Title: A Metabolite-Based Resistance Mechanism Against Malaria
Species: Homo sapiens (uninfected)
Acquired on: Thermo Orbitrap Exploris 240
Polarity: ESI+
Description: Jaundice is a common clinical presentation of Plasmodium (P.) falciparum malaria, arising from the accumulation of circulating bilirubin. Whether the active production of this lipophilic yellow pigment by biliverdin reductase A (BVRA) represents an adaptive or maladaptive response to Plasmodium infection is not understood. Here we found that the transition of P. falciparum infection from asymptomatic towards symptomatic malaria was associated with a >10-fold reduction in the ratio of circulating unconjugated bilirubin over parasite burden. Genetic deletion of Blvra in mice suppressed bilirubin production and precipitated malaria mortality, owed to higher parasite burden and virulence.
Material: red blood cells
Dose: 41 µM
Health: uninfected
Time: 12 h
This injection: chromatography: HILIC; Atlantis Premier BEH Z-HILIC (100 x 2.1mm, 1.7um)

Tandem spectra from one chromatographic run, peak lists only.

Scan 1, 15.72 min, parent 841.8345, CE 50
Strong at m/z 654.3568, 767.4412, 768.4467, 553.3090, 655.3597, 400.1647, 749.4464, 538.2267, 637.3404, 467.1873, 693.3806, 466.2781, 592.3216, 524.2446.

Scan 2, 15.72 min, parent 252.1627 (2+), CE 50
Strong at m/z 84.0808, 117.1024.
Weak at m/z 100.0758, 375.2259, 56.0497, 84.0444, 169.0988, 90.0980, 133.6166, 76.3824, 65.9290, 63.0199, 252.1647, 54.9845.

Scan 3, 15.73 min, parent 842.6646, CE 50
Strong at m/z 698.3942, 709.6833.

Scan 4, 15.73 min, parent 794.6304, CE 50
Strong at m/z 110.0714, 84.0804, 86.0962, 209.8108, 129.1026, 120.0810.

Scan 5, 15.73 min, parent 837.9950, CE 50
Strong at m/z 110.0719, 120.0803, 129.1017, 636.5349, 106.1195, 623.3992, 107.0597.

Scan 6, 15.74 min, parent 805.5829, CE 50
Strong at m/z 721.4321.

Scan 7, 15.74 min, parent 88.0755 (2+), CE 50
Strong at m/z 88.0756, 70.0652, 43.0179.
Weak at m/z 105.4906, 114.4719, 73.3443, 84.2121, 54.7698, 157.0393, 159.2083, 166.6939, 156.4665, 99.2150.

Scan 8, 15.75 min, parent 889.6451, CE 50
Strong at m/z 839.4238.

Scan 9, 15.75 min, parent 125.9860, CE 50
Strong at m/z 108.0447, 80.9643, 94.0120.

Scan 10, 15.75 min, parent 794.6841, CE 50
Strong at m/z 110.0712, 686.0784, 308.1077, 214.7519, 240.2435, 440.4000, 129.1031, 86.0964.

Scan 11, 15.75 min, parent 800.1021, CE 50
Strong at m/z 442.6038.

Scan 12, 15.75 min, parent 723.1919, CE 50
Strong at m/z 723.3912, 723.5305, 752.3065, 2250.0322.

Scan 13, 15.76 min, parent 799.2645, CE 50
Strong at m/z 654.3605, 553.3171, 796.8196, 726.3831, 689.9056, 531.7875.

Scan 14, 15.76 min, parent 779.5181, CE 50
Strong at m/z 504.2457.

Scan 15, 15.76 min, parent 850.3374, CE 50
Strong at m/z 767.4407.

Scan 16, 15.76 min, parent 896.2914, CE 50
Strong at m/z 533.2502.

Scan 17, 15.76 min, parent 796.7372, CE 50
Strong at m/z 767.4374, 654.3599, 553.3108, 656.3685, 772.4328, 467.1894, 749.4458, 479.2750.
Weak at m/z 538.2271, 484.2926, 458.2587, 593.3339, 655.3618, 494.2643.

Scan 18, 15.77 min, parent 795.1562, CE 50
Strong at m/z 84.0808, 110.0711, 228.4272, 192.4047, 93.4568, 113.3669, 135.7681, 96.3453.

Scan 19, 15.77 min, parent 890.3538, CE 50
Strong at m/z 767.4445, 654.3569, 553.3088, 866.5119, 772.4241, 467.1891, 768.4427, 749.4401, 445.2106, 750.4293, 637.3273, 524.2521, 656.3683, 820.4877.

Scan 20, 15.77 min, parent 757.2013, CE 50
Strong at m/z 654.3613, 553.3075, 467.1853, 754.6110, 637.3313.

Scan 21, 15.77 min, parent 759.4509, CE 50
Strong at m/z 712.7523, 506.8411.

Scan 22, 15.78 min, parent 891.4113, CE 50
Strong at m/z 767.4421, 654.3568, 768.4417, 655.3578, 637.3299, 553.3071, 467.1847, 693.3860, 476.2668, 592.3219, 772.9207.
Weak at m/z 830.4352, 820.4778, 808.4251.

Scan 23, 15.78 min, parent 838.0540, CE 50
Strong at m/z 110.0714, 129.1024, 832.1478, 433.2538.

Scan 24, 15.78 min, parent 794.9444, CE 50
Strong at m/z 110.0714, 84.0808, 120.0799, 426.7746, 284.8407, 89.8805.

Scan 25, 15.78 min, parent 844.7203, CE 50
Strong at m/z 841.8523, 703.1860, 842.0669, 480.8225.

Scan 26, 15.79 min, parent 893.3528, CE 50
Strong at m/z 767.4513, 655.3571, 654.3619, 750.4245, 865.4810, 773.4291, 744.6393, 494.5238.

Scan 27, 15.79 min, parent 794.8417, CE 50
Strong at m/z 110.0714, 84.0806, 228.4315, 350.5778, 129.1029, 260.5884.

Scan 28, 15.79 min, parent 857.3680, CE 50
Strong at m/z 725.9330, 854.5095, 789.9843, 726.4260, 662.4016, 462.7066.

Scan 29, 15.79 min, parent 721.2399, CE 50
Strong at m/z 716.1967, 452.8559.

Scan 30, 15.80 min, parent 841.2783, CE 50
Strong at m/z 767.4409, 654.3572, 553.3087, 467.1880, 655.3589, 772.4260, 768.4447, 820.4885, 693.3813, 466.2813, 637.3264, 656.3668, 524.2447, 772.9290.

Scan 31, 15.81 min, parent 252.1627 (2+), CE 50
Strong at m/z 84.0807, 117.1023, 100.0755.
Weak at m/z 169.0970, 375.2242, 129.1019, 84.0446, 58.0653, 133.6151, 67.0543, 85.0650, 228.1713, 60.0808, 183.1496.

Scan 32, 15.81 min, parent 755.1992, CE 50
Strong at m/z 165.4068, 111.4923, 665.9719, 736.2007, 688.1509.

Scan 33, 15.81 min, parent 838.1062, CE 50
Strong at m/z 110.0714, 120.0793, 138.0623, 99.9175.

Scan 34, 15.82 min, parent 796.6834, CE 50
Strong at m/z 654.3586, 767.4451, 772.4169, 749.4433, 538.2223, 467.1867, 655.3559, 463.2570, 607.3567, 484.2844, 768.4341, 479.2749, 553.3105, 637.3388.

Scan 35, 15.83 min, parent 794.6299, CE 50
Strong at m/z 110.0716, 84.0802, 328.3176, 654.6223.

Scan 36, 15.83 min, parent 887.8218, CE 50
Strong at m/z 110.0714, 548.6086, 138.5482.

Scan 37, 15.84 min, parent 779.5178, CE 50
Strong at m/z 726.4380, 725.9308, 559.3290, 587.3232.

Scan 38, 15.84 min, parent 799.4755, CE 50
Strong at m/z 767.4325, 654.3604, 656.3595, 768.4426, 489.7375, 412.7684.

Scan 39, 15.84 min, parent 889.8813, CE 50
Strong at m/z 654.3584, 767.4499, 528.2529, 553.3072, 467.1852.

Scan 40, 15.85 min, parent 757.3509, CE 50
Strong at m/z 654.3634, 538.2214, 553.3058, 400.1599, 706.4033, 608.3325, 668.8452, 468.1903.
Weak at m/z 541.2714.

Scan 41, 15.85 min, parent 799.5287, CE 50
Strong at m/z 654.3595, 797.7999, 767.4413, 796.7970, 553.3048, 538.2231.

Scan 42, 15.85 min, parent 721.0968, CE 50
Strong at m/z 537.0702, 525.2403, 400.1549, 581.1047.

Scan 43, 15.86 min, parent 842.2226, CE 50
Strong at m/z 767.4441, 654.3600, 768.4393, 655.3537, 773.4241.

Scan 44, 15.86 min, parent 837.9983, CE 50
Strong at m/z 110.0714, 645.8134, 156.9655, 261.2201, 349.8441.

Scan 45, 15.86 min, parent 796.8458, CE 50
Strong at m/z 654.3592, 767.4391, 553.3123, 655.3597, 693.3857, 467.1923, 772.4310, 768.4362, 637.3309, 749.4476, 524.2468.
Weak at m/z 621.3478, 538.2196, 775.3846.

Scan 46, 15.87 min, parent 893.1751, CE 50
Strong at m/z 767.4468, 654.3580, 655.3622, 637.3345, 553.3132, 806.9426, 772.4125, 855.1859.

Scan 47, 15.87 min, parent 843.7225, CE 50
Strong at m/z 767.4468, 654.3560, 553.3069, 497.2188, 768.4410, 693.8961, 467.1877, 582.2748, 669.6986.

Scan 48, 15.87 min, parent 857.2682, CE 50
Strong at m/z 789.9849, 725.9190, 460.7677, 427.7849.

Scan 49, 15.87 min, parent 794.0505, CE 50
Strong at m/z 110.0713, 129.1031, 544.5627, 641.0131, 84.0805, 689.0150, 237.1526.

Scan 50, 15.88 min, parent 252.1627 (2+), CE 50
Strong at m/z 84.0806, 117.1020.
Weak at m/z 100.0758, 375.2242, 129.1025, 84.0446, 329.2193, 133.6156, 228.1711, 169.0975, 252.1629, 228.4178, 127.0861, 183.1495.

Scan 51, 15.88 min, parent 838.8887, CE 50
Strong at m/z 110.0712, 120.0809, 129.1019.
Weak at m/z 580.8732.

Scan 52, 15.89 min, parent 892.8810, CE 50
Strong at m/z 767.4435, 814.4365, 467.1907, 654.3689, 777.4083, 548.9865.

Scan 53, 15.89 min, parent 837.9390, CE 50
Strong at m/z 110.0713, 260.1440, 129.1022, 94.0236, 236.0271, 126.9431.

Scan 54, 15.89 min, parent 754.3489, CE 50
Strong at m/z 533.1154, 169.8994, 187.9886, 421.3166.

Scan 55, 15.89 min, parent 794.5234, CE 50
Strong at m/z 110.0713, 84.0808, 86.0965, 129.1027, 306.7816, 298.7329.

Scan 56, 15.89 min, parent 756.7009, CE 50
Strong at m/z 753.2563, 751.2560, 654.3572.

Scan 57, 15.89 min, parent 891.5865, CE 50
Strong at m/z 654.3637, 767.4448, 553.3113, 820.4822, 795.4016, 772.9276, 655.3665, 768.4308, 637.3387, 538.2288, 693.3901, 888.0729, 811.4279, 417.2111.

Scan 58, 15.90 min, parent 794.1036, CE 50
Strong at m/z 110.0716, 84.0808, 582.4094, 729.6551, 110.9269, 84.0628.

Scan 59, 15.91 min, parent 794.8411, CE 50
Strong at m/z 110.0714, 84.0806, 86.0965, 120.0820, 503.0413, 214.8329, 164.9815.

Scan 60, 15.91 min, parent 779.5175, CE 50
Strong at m/z 665.9274, 488.1318.

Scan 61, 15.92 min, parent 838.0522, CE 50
Strong at m/z 110.0714, 434.6221, 99.8427, 130.7825.

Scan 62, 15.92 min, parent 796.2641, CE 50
Strong at m/z 4012.2168, 5129.1196, 797.0146.

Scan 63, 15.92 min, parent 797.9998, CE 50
Strong at m/z 767.4442.

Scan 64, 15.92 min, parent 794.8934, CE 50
Strong at m/z 110.0713, 84.0806, 227.0201, 96.9008.

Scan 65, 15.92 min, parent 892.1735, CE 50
Strong at m/z 654.3575, 767.4414, 845.4454, 854.9814, 820.4608, 770.3909.

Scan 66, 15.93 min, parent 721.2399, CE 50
Strong at m/z 654.3495, 489.6926.

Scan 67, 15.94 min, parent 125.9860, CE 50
Strong at m/z 108.0445, 87.6991, 85.2774, 83.4686, 41.0027, 43.2740.

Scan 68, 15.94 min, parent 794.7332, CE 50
Strong at m/z 110.0713, 84.0806, 86.0965, 286.9707, 161.9062.

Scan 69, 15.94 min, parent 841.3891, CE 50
Strong at m/z 654.3561, 767.4442, 553.3119, 768.4468, 467.1855, 772.4196, 655.3628, 637.3293, 656.3698, 749.4415, 538.2281, 636.8473, 820.4865.
Weak at m/z 772.9294.

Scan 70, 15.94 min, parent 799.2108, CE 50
Strong at m/z 553.3134, 767.4423, 654.3575, 637.3400, 532.6171, 493.2520, 656.3702, 467.1888, 749.4038.

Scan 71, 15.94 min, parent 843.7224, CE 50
Strong at m/z 654.3581, 767.4413, 840.1216, 795.4236, 400.1643, 620.8521, 521.4035.

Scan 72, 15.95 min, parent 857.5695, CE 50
Strong at m/z 852.0679, 789.9766, 725.9270.

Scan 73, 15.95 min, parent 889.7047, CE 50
Strong at m/z 890.5412, 1054.6180, 889.5390, 967.6036.

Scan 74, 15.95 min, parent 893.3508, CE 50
Strong at m/z 654.3595, 637.3326, 767.4418, 889.7795, 848.8224, 554.2915, 724.3768, 528.3194, 468.2685, 428.6892.

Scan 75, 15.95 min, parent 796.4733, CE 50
Strong at m/z 654.3567, 767.4455, 467.1907, 777.9052, 577.3214, 553.3120, 626.8453.

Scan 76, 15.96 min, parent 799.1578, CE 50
Strong at m/z 767.4486, 654.3673, 553.2972.

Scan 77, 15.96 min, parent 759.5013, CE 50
Strong at m/z 756.4121, 654.3599.

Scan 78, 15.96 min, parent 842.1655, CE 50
Strong at m/z 767.4404, 654.3539, 637.3418, 820.4810, 828.4360, 835.2311, 554.3003, 553.3187, 612.3915, 556.2745.

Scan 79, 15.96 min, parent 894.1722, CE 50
Strong at m/z 654.3555, 637.3463, 425.1952, 568.2525, 880.7839, 811.4099.

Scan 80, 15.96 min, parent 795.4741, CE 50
Strong at m/z 110.0716, 84.0808, 86.0962, 120.0810, 423.4395, 167.0400, 156.8440.

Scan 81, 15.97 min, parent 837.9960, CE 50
Strong at m/z 110.0719, 228.4268, 368.6565, 94.2094, 510.1725, 232.3306, 203.6273.

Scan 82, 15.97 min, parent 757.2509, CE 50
Strong at m/z 654.3601, 655.3613, 553.3096, 708.3518, 693.8895, 748.0767, 527.8002, 593.3173, 749.4430, 725.7360, 659.8780.

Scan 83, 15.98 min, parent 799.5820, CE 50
Strong at m/z 654.3632, 467.1914, 553.3126, 767.4489, 432.5719, 708.3430.

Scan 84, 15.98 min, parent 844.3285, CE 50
Strong at m/z 767.4520, 426.2210, 601.3080.

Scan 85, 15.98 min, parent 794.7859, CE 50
Strong at m/z 110.0708, 453.7737, 84.0808, 780.4940, 151.8763, 255.9018, 440.5309, 239.8859, 93.0994.

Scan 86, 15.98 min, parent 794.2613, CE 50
Strong at m/z 110.0717, 84.0810, 617.4156, 436.9115, 94.0129, 415.4507, 187.9012, 501.7562.

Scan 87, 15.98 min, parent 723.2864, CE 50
Strong at m/z 683.4778.

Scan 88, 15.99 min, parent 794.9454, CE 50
Strong at m/z 110.0711, 228.4323, 86.0962, 228.4070, 398.8500.

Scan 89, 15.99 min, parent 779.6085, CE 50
Strong at m/z 2186.9583, 3930.1357, 3337.9812, 1007.1372, 2721.1335, 2053.1526, 795.4442, 954.4790, 1099.9167.

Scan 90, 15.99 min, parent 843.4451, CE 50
Strong at m/z 767.4477, 654.3555, 538.2214, 768.4509, 655.3647, 553.3144, 400.1602, 780.6069, 405.2241, 505.4818.

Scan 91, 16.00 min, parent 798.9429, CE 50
Strong at m/z 767.4417, 654.3625, 553.3160, 469.5826, 768.4688.
